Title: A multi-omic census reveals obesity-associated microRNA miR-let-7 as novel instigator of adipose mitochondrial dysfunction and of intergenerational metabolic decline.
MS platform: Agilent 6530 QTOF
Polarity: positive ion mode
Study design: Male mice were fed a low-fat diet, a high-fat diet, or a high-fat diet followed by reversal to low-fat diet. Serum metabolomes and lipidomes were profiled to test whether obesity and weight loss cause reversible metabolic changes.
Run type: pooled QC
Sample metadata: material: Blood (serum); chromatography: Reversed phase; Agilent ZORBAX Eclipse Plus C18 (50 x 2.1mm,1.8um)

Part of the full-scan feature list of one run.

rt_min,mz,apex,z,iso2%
5.19,288.217,1.4e3,-,-
5.19,537.261,1.4e3,-,-
5.20,581.142,3.0e3,1,14
5.20,283.089,7.3e2,-,-
5.21,587.161,2.6e3,1,17
5.24,625.168,1.8e3,1,-
5.24,313.092,1.2e3,-,-
5.24,188.129,1.2e3,-,-
5.24,309.230,9.7e2,-,-
5.24,440.180,8.0e2,-,-
5.24,631.189,3.2e3,-,-
5.24,331.210,1.1e3,-,-
5.25,673.235,6.7e2,-,-
5.26,118.086,6.8e2,-,-
5.27,669.195,1.3e3,-,-
5.27,335.104,7.2e2,-,-
5.28,675.215,2.1e3,-,-
5.28,1000.254,2.4e3,-,-
5.29,1000.004,1.9e3,2,-
5.29,999.749,8.7e2,-,-
5.29,1000.990,6.8e2,-,-
5.30,417.130,8.6e2,-,-
5.30,719.241,7.2e2,-,-
5.32,923.020,1.5e3,1,-
5.32,232.096,8.5e2,-,-
5.32,125.987,8.2e2,-,-
5.33,741.287,2.4e3,-,-
5.34,363.159,8.1e2,-,-
5.35,165.088,9.3e2,-,-
5.36,382.699,2.0e3,2,-
5.36,143.035,9.6e2,-,-
5.36,95.050,8.5e2,-,-
5.36,785.317,7.5e2,-,-
5.37,205.084,3.1e3,-,-
5.37,385.178,1.6e3,-,-
5.37,89.060,1.5e3,-,-
5.37,182.984,9.0e2,-,-
5.38,404.711,2.9e3,2,-
5.38,200.128,2.8e3,-,-
5.38,808.408,2.1e3,1,-
5.38,407.187,1.4e3,-,-
5.38,813.367,1.3e3,1,-
5.39,346.128,1.3e3,-,-
5.39,116.071,1.2e3,-,-
5.39,251.094,1.3e3,-,-
5.40,262.237,1.4e3,-,-
5.40,158.002,1.3e3,-,-
5.40,426.724,1.2e3,-,-
5.40,429.203,8.3e2,-,-
5.41,252.156,3.8e3,-,-
5.41,230.175,2.3e3,-,-
5.41,212.164,2.1e3,-,-
5.41,418.180,8.9e2,-,-
5.41,395.149,7.3e2,-,-
5.42,151.110,9.8e2,-,-
5.42,125.985,9.8e2,-,-
5.42,281.174,1.0e3,-,-
5.43,133.085,3.5e3,-,-
5.43,241.178,1.6e3,-,-
5.43,139.074,1.1e3,-,-
5.44,143.031,1.0e3,-,-
5.44,141.027,7.6e2,-,-
5.46,571.246,1.2e3,-,-
5.46,637.254,8.4e2,-,-
5.46,101.077,7.2e2,-,-
5.46,549.208,1.2e3,-,-
5.46,505.184,8.4e2,-,-
5.46,395.146,7.2e2,-,-
5.48,304.026,2.0e3,-,-
5.48,345.051,7.8e2,-,-
5.48,498.290,6.9e2,-,-
5.48,793.342,1.2e3,-,-
5.49,147.079,1.1e3,-,-
5.49,533.320,6.7e2,-,-
5.49,77.039,4.2e3,-,-
5.50,249.112,8.8e2,-,-
5.50,234.113,7.8e2,-,-
5.51,202.143,3.7e3,-,-
5.51,263.088,3.1e3,-,-
5.51,143.035,9.3e2,-,-
5.51,103.055,8.4e2,-,-
5.51,105.043,6.7e2,-,-
5.51,258.134,3.8e3,-,-
5.51,241.108,1.6e3,-,-
5.53,360.236,1.7e3,-,-
5.53,205.085,1.1e3,-,-
5.53,93.068,7.0e2,-,-
5.53,190.085,2.5e3,-,-
5.53,185.052,8.6e2,-,-
5.54,207.065,1.5e3,-,-
5.55,623.244,2.6e3,-,-
5.55,361.209,2.0e3,-,-
5.55,285.133,1.3e3,-,-
5.55,200.236,1.0e3,-,-
5.56,203.069,1.8e3,-,-
5.56,131.085,8.4e2,-,-
5.56,143.032,8.1e2,-,-
5.58,346.186,4.2e3,1,-
5.58,89.059,1.6e3,-,-
5.59,351.141,4.1e3,-,-
5.59,329.155,7.6e2,-,-
5.61,390.211,4.2e3,1,-
5.61,395.166,2.9e3,1,-
5.61,535.314,2.1e3,1,-
5.61,182.983,1.3e3,-,-
5.61,573.265,3.2e3,-,-
5.61,300.290,7.4e2,-,-
5.62,434.239,3.7e3,1,-
5.62,601.321,3.5e3,1,-
5.62,439.192,2.0e3,-,-
5.62,535.309,1.5e3,1,-
5.62,158.000,9.3e2,-,-
5.62,358.127,3.2e3,1,-
5.62,293.137,2.9e3,-,-
5.62,121.140,1.1e3,-,-
5.62,249.109,1.1e3,-,-
5.62,645.346,1.0e3,-,-
5.62,374.100,1.0e3,-,-
5.63,483.216,1.5e3,-,-
5.64,478.266,2.2e3,1,-
5.64,483.206,1.2e3,-,-
5.64,359.200,1.0e3,-,-
5.64,527.235,9.9e2,-,-
5.64,277.140,8.7e2,-,-
5.64,407.174,8.7e2,-,-
5.65,235.098,2.0e3,-,-
5.65,522.287,1.0e3,-,-
5.65,145.097,7.1e2,-,-
5.65,189.088,7.6e2,-,-
5.66,151.109,9.0e2,-,-
5.66,109.099,8.9e2,-,-
5.66,295.187,7.8e2,-,-
5.66,191.105,2.5e3,-,-
5.66,169.122,2.1e3,-,-
5.66,202.144,1.5e3,-,-
5.66,451.197,7.6e2,-,-
5.67,130.049,1.2e3,-,-
5.68,149.022,1.6e3,-,-
5.69,315.175,1.2e3,-,-
5.69,209.082,1.1e3,-,-
5.69,441.292,6.8e2,-,-
5.69,406.204,4.1e3,1,-
5.69,407.204,1.7e3,-,-
5.69,314.306,1.1e3,-,-
5.70,158.002,1.0e3,-,-
5.71,373.273,3.3e3,-,-
5.71,277.144,1.3e3,-,-
5.71,527.225,1.1e3,-,-
5.71,355.261,8.5e2,-,-
5.72,230.247,3.1e3,-,-
5.72,224.129,1.1e3,-,-
5.72,534.315,1.1e3,-,-
5.72,237.050,8.8e2,-,-
5.73,147.078,9.0e2,-,-
5.74,512.333,1.4e3,1,-
5.75,342.169,9.7e2,-,-
5.75,388.199,7.4e2,-,-
5.76,320.189,2.6e3,1,-
5.76,432.229,8.3e2,-,-
5.76,302.208,7.9e2,-,-
5.76,236.160,7.4e2,-,-
5.76,320.185,2.7e3,1,-
5.76,437.176,7.6e2,-,-
5.77,136.050,9.9e2,-,-
5.80,200.236,2.5e3,-,-
5.81,118.085,1.2e3,-,-
5.81,81.521,7.0e2,-,-
5.82,114.066,1.2e3,-,-
5.82,420.312,7.4e2,-,-
5.83,97.969,7.1e2,-,-
5.83,182.984,1.9e3,-,-
5.83,125.985,1.5e3,-,-
5.83,228.156,1.2e3,-,-
5.83,223.170,1.1e3,-,-
5.83,213.149,1.1e3,-,-
5.83,130.158,7.3e2,-,-
5.83,158.961,6.7e2,-,-
5.84,304.287,1.2e3,-,-
5.85,272.258,2.0e3,-,-
5.85,276.160,1.7e3,-,-
5.85,381.192,9.2e2,-,-
5.85,249.112,6.8e2,-,-
5.86,156.042,7.6e2,-,-
5.86,214.253,2.0e3,-,-
5.86,223.990,9.3e2,-,-
5.87,391.284,2.4e3,-,-
5.87,373.269,1.0e3,-,-
5.87,381.242,2.3e3,-,-
5.87,143.033,1.1e3,-,-
5.87,249.109,7.8e2,-,-
5.88,320.189,1.1e3,-,-
5.88,242.285,6.8e2,-,-
5.90,121.169,6.8e2,-,-
5.92,684.166,8.0e2,1,-
5.93,352.224,3.0e3,1,-
5.93,515.135,1.1e3,-,-
5.93,156.040,8.1e2,-,-
5.93,141.958,2.9e3,-,-
5.94,199.166,1.0e3,-,-
5.94,332.205,1.0e3,-,-
